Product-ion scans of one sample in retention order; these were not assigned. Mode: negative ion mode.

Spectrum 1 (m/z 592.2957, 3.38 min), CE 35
171.102=355 251.998=178 279.232=572 280.235=383 281.247=811 282.251=462 283.263=157 291.195=328 292.199=239 309.206=999 310.209=689 311.222=771 312.225=639 592.295=770

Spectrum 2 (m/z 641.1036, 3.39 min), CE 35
279.230=166 281.247=495 282.250=144 293.212=183 309.278=999 311.221=297 312.224=262 359.222=425 373.043=195 463.272=445 505.319=290 594.482=421 595.367=445 595.425=176

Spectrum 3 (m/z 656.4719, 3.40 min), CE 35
82.915=843 87.868=952 109.039=999 157.907=819 181.913=955 304.874=954 418.291=979

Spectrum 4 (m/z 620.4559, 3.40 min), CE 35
279.232=137 280.235=130 281.247=93 293.211=90 294.214=78 307.263=103 308.267=123 309.279=934 310.282=999 311.222=158 312.225=121 339.252=131 340.256=161 574.456=112

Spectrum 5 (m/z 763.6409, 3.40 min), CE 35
168.825=86 185.118=87 283.263=98 341.305=110 419.352=230 501.939=88 521.176=102 627.518=999 641.312=96 677.826=84 701.535=103 703.534=113 717.568=699 721.589=96

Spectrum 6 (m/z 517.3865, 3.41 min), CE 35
77.996=112 121.972=106 164.047=328 413.342=259 517.389=999

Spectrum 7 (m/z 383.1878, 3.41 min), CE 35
84.938=41 99.925=96 100.933=71 115.920=43 116.928=373 117.936=5 253.252=9 321.188=10 339.198=35 353.178=16 371.188=20 383.188=999

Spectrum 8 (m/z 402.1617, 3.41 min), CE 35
99.925=157 104.886=49 111.922=46 118.899=165 135.902=72 227.149=45 249.735=56 271.080=42 366.186=197 402.162=999

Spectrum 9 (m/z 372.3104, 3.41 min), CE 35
64.932=957 79.111=840 87.044=936 121.933=911 141.874=837 151.843=824 174.990=855 187.025=948 235.088=760 244.898=999

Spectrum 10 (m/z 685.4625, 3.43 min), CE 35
92.118=295 107.856=335 116.098=300 235.132=372 253.216=407 256.296=307 281.246=852 291.196=358 309.277=999 413.219=385 434.396=397 617.481=490 639.460=863

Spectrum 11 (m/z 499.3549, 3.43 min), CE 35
75.932=779 94.018=691 120.123=799 174.850=740 238.152=805 296.753=819 314.236=856 364.384=789 427.153=999 493.892=802

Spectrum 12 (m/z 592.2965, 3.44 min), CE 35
171.102=301 279.232=371 280.235=406 281.247=999 282.251=580 291.195=444 292.199=446 293.211=180 309.206=987 310.209=936 311.221=837 312.225=444 548.304=136 592.295=783

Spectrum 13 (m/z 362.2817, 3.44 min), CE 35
61.988=999 122.124=340 164.822=394 220.886=387 225.197=343 237.759=350 239.176=387 291.002=418 334.022=410

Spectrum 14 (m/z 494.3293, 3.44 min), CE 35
69.076=36 225.998=52 309.279=999 316.049=88 358.096=87 409.204=71 448.146=135

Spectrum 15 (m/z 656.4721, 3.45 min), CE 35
93.910=285 197.197=303 281.247=568 311.221=999 335.774=308 379.678=254 436.023=257 484.336=242 539.146=262 593.478=641 620.494=580

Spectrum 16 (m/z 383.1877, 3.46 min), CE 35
84.938=27 87.988=7 92.060=7 99.925=100 100.933=68 115.920=41 116.928=336 237.059=7 280.835=7 321.186=9 339.198=40 353.176=16 371.188=19 383.188=999

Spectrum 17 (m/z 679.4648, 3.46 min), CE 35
82.055=120 87.013=104 110.975=149 126.838=103 214.816=112 244.888=128 281.248=252 311.221=223 370.406=105 443.367=120 607.486=123 619.253=107 643.493=339 679.458=999

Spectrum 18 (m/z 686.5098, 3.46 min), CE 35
185.117=26 209.117=65 280.263=24 291.194=36 326.232=41 386.290=39 404.246=41 462.279=18 508.326=22 590.476=208 640.420=30 648.521=23 650.533=999 686.500=52

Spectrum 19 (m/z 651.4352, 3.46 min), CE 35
185.118=73 209.117=206 210.121=73 281.247=263 291.195=143 292.197=115 311.221=142 326.232=135 327.235=200 386.288=86 387.293=125 591.480=999 615.460=110 651.435=679

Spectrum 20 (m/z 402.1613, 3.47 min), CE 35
64.066=224 74.916=239 204.152=256 218.173=252 402.162=999

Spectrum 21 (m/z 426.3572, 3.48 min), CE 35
93.914=906 108.937=939 159.870=912 160.970=970 198.873=915 205.215=976 219.777=904 232.172=999 368.248=979

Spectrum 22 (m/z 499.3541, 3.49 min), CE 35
77.971=968 108.973=999 113.868=882 183.859=817 276.904=926 322.793=859 339.258=892 384.850=969

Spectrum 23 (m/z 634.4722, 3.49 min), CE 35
81.932=119 111.909=122 172.813=128 281.247=323 282.251=394 308.139=146 352.219=137 352.811=151 411.058=130 596.488=502 634.475=999

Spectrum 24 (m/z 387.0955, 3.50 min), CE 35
63.093=79 149.009=759 165.040=999 190.072=84

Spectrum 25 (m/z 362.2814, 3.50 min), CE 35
131.145=860 145.165=999 210.976=917 297.281=927 359.376=999

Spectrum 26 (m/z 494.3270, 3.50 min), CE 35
95.897=176 162.071=190 225.998=477 255.961=213 301.844=212 309.278=999 316.048=281 358.095=322 448.144=493 448.344=319

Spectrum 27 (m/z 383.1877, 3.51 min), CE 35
99.925=100 116.928=377 191.782=45 301.329=40 346.343=48 383.188=999

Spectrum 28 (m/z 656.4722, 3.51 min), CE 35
281.247=705 286.192=440 306.333=450 311.221=999 318.894=520 338.688=394 442.259=519 593.474=823

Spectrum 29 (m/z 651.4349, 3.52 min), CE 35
171.102=55 209.117=91 233.114=54 281.247=332 309.205=55 311.221=338 326.232=93 339.205=80 369.178=53 590.481=70 591.480=441 593.476=75 615.458=148 651.435=999

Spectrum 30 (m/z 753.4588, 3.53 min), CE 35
99.925=20 100.933=847 115.920=499 158.975=999 215.085=13 226.869=15 693.402=35

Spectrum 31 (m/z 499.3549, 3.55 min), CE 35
73.030=769 159.943=953 179.977=799 265.983=999 291.684=799 299.907=770 401.162=981 456.489=863

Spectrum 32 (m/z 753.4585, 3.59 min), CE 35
99.925=14 100.933=844 109.138=13 115.920=537 116.927=16 137.067=15 154.814=17 158.975=999 234.259=18 254.262=19 281.246=22 541.065=18 624.749=20 737.949=24

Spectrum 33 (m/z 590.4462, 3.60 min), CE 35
118.093=914 293.882=999 490.873=845

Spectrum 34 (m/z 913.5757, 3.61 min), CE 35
109.123=78 174.046=159 257.153=240 323.947=113 335.842=132 536.392=116 913.578=999

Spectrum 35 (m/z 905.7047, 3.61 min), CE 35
171.101=74 211.133=45 281.247=238 293.211=130 311.168=54 311.221=435 329.232=107 447.153=24 593.476=124 623.450=221 633.552=22 744.526=23 855.031=22 905.704=999

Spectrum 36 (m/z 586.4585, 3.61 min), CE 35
106.081=36 108.112=40 120.995=40 130.053=37 135.088=35 152.121=43 166.815=38 202.123=65 281.247=116 286.180=324 304.190=999 407.986=44 480.298=43 586.452=52

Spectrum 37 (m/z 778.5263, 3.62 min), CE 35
86.939=14 93.880=20 103.120=19 113.074=26 128.094=27 171.102=86 197.195=32 281.247=563 293.211=143 311.221=999 374.660=33 485.998=38 593.476=742 684.720=39

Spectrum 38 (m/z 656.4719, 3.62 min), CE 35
95.982=396 100.133=373 112.044=407 116.025=396 143.151=417 214.890=356 256.948=433 281.248=626 311.222=999 318.253=451 377.341=509 464.878=404 532.206=458 593.478=748

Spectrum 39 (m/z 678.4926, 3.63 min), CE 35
81.075=83 84.009=999 116.112=80 131.105=84 186.811=82 258.933=103 281.247=394 311.222=756 357.886=95 366.224=103 370.954=84 593.477=726 594.482=104

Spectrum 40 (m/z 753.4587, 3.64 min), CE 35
100.933=826 115.920=457 116.928=22 146.815=21 148.812=16 150.929=18 158.975=999 378.379=25 401.452=24 439.980=26

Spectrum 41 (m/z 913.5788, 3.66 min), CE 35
98.047=91 168.913=133 177.965=133 213.770=186 252.176=153 257.153=230 321.328=151 339.839=163 422.701=155 476.243=160 605.382=238 798.964=167 907.418=174 913.580=999

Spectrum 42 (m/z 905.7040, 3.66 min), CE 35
116.028=23 145.934=28 157.175=26 171.102=69 172.164=27 211.132=104 281.247=281 293.210=153 311.221=556 329.231=157 593.476=107 623.451=154 683.654=44 905.705=999

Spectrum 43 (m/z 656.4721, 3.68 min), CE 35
265.177=427 265.828=339 281.248=693 298.310=373 308.077=391 311.221=479 400.098=399 418.438=454 589.685=394 593.476=999

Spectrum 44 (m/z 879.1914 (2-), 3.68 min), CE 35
149.009=66 165.040=101 173.406=999 217.898=58 223.027=312 238.854=65 239.058=123 306.177=64 308.463=61 311.222=77 330.735=60 410.541=67 1688.060=80 1717.379=73

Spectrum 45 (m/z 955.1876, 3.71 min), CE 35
102.986=352 182.911=451 219.829=516 223.027=999 225.006=691 282.994=668 355.051=560 640.285=620

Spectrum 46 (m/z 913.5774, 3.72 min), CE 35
125.984=262 132.068=297 176.228=326 197.802=365 223.777=344 332.197=429 355.009=442 419.219=409 503.605=372 707.768=430 828.124=426 913.579=999

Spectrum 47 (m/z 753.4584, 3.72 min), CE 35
98.129=12 99.925=21 100.933=824 107.954=13 115.920=507 116.928=20 128.842=13 139.168=15 158.975=999 245.921=20 270.934=19 396.331=26 519.682=23 598.665=23

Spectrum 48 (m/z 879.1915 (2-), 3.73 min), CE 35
173.405=999 178.811=63 199.840=55 207.250=58 210.583=50 223.027=162 239.059=91 282.433=59 415.597=62 450.588=58 494.420=65 609.361=62 1088.261=73 1216.731=78

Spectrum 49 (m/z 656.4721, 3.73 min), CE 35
80.876=505 96.028=519 134.825=505 158.081=523 181.846=554 257.799=587 281.248=681 311.222=841 395.678=514 593.476=999

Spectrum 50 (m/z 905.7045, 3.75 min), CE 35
171.102=74 201.034=23 211.133=62 228.048=22 279.231=45 281.247=304 293.210=152 311.168=38 311.221=451 329.232=118 593.476=129 623.450=173 838.698=30 905.704=999

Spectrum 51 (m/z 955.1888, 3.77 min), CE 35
98.029=488 102.047=585 152.965=739 164.952=710 211.792=877 223.027=822 232.938=702 247.760=999 299.024=880 323.222=801 386.477=749 406.346=997 492.719=900 671.814=886

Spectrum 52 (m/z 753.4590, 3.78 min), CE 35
100.933=915 115.920=501 140.037=40 158.975=999 213.803=60 237.116=54 242.234=53 268.794=61 283.856=60 366.201=62

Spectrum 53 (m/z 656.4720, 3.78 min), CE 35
112.985=799 176.988=706 216.190=780 226.967=999 257.244=746 372.065=710 397.952=777 441.779=710 456.798=747

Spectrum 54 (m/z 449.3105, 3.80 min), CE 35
83.050=248 121.065=233 127.040=276 139.076=708 161.027=229 198.987=204 273.216=209 276.969=198 281.247=290 341.304=265 407.351=999

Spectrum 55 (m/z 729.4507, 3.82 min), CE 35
112.986=424 144.914=87 171.102=151 200.090=78 233.115=165 281.249=615 311.224=501 329.235=117 349.237=276 372.103=82 379.209=126 593.479=104 615.463=999 661.470=354

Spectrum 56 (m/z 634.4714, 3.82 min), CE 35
111.075=801 125.019=528 239.223=590 281.247=739 282.251=999 343.249=585 445.767=695 468.229=676 634.479=813

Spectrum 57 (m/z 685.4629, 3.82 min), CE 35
83.898=415 100.933=506 102.016=386 112.985=943 156.954=492 197.130=423 211.067=398 253.216=495 391.401=411 440.511=391 507.319=999 617.439=769

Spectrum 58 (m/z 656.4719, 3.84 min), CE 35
115.087=814 362.045=749 387.167=871 403.459=979 620.493=999

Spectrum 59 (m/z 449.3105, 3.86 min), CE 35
77.878=253 83.050=248 123.919=260 127.039=539 139.076=509 281.248=308 293.179=253 305.352=232 310.847=246 407.351=999

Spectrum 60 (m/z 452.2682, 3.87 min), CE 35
77.334=141 95.412=126 103.959=145 114.687=124 142.280=145 147.279=150 173.409=999 230.764=143 236.454=158

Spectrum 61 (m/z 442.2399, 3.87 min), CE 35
167.921=932 176.863=989 212.068=999 421.700=910

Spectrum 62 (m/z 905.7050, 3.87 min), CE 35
139.112=22 171.102=78 211.132=64 281.247=222 293.210=124 311.221=506 329.231=80 385.995=20 593.476=97 623.450=236 690.133=21 768.235=22 842.496=22 905.705=999

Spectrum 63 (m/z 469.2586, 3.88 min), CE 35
115.065=269 175.123=292 333.071=999 340.142=301 342.421=306 423.121=382 449.874=329

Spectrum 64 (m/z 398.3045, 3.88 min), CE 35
116.050=186 130.006=64 132.145=75 185.892=70 196.863=64 352.300=171 398.305=999

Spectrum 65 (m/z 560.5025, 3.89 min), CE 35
112.985=13 123.844=5 298.274=154 516.513=16 560.504=999

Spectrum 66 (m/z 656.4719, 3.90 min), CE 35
90.930=816 356.054=901 374.433=841 382.811=938 499.949=890 507.110=999

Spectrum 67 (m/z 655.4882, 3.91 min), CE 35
84.038=841 175.008=858 337.234=999 483.895=938 581.271=982

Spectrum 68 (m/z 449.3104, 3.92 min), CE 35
82.034=438 106.045=350 125.885=374 144.026=380 149.938=376 172.953=434 187.133=619 281.247=999

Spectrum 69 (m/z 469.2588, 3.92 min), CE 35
116.913=408 271.125=444 279.032=460 283.689=440 315.060=456 333.071=809 349.657=425 423.122=999

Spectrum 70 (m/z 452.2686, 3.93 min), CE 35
69.020=183 134.340=197 173.402=999 173.412=727 184.471=189 210.640=190 276.230=183 443.082=212

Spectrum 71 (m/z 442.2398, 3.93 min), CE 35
132.952=957 177.860=919 181.849=940 280.855=999 350.016=997 376.195=923 388.019=956

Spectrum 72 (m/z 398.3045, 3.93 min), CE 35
71.022=97 75.109=89 116.050=223 155.010=93 398.305=999

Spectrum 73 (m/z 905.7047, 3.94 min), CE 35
171.102=126 211.133=141 242.163=105 281.247=538 282.251=203 293.210=291 311.221=999 312.224=441 329.231=129 593.473=123 594.477=200 623.448=275 624.454=519 826.217=109

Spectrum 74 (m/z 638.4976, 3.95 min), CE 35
80.109=101 206.018=104 275.969=99 281.247=999 404.827=112 574.485=116

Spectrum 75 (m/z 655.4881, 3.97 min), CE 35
82.099=646 175.124=751 196.998=625 281.248=999 332.273=627 461.685=671 491.666=674 512.248=679

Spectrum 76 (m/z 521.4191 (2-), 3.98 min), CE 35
112.985=523 147.295=329 147.306=228 147.315=557 147.324=233 171.102=206 173.408=901 227.201=999 248.958=354 293.210=381 311.222=301 521.419=992 839.946=177 863.401=196

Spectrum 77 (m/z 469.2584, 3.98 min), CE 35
70.061=455 112.985=490 138.036=456 182.079=461 221.156=514 333.072=999 350.310=486

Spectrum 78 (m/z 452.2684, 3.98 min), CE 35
131.123=999 165.209=933 242.914=958 259.743=916

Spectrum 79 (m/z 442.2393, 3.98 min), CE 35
75.038=909 94.999=922 220.080=853 223.898=896 312.974=999 346.391=939

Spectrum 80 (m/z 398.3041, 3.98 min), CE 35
91.052=387 240.169=401 243.818=435 335.847=421 350.839=414 398.305=999

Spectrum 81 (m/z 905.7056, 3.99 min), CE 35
139.112=38 171.102=116 211.133=65 279.232=64 281.247=422 293.210=150 311.221=645 329.231=122 573.449=61 593.475=147 623.450=366 673.881=37 891.227=35 905.704=999

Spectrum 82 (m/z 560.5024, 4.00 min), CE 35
112.985=95 217.091=24 298.275=147 304.192=137 542.468=38 560.506=999

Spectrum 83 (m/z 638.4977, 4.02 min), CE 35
118.117=173 150.140=197 230.247=195 281.247=999 401.489=224 534.803=240 549.367=268 581.340=201

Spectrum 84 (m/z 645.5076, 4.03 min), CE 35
80.047=126 90.957=135 93.102=135 100.948=178 279.232=290 281.247=895 295.227=209 310.351=149 363.253=999 525.532=156 554.185=134 599.461=240 645.508=745

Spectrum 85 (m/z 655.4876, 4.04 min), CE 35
177.132=964 240.939=982 369.348=923 553.542=999

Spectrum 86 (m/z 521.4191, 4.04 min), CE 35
94.918=241 101.937=244 112.985=999 175.964=231 177.935=232 227.201=940 243.982=260 248.899=295 248.959=548 293.210=713 311.221=718 463.073=257 521.418=355

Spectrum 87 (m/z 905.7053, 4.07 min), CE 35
171.102=68 211.133=43 237.181=36 281.247=284 293.211=116 311.221=579 313.012=44 329.231=136 429.959=44 567.515=45 593.476=121 605.105=43 623.451=320 905.705=999

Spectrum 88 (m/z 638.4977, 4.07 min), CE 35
171.102=224 229.953=249 237.778=230 260.981=196 273.276=239 280.787=209 281.247=999 377.465=223 628.920=285

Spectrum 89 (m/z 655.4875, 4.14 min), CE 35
138.849=706 151.118=645 171.102=999 263.758=757 310.739=629 353.701=703 479.248=717

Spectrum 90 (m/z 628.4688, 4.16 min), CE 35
118.150=813 154.184=992 171.798=855 361.215=999

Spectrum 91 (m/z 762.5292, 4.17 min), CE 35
159.975=290 194.117=260 197.877=292 247.020=305 279.231=409 281.247=568 295.226=533 297.242=447 350.950=344 449.127=324 510.719=341 542.904=364 542.953=337 577.480=999

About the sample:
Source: Homo sapiens
Instrument: Obitrap ID-X Tribrid
Run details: method: HILIC, negative ESI, metabolomics; time: 872 days post-mortem; decomposition stage: Skeletonised; material: tibial bone; clinical group: deceased body donor
Title: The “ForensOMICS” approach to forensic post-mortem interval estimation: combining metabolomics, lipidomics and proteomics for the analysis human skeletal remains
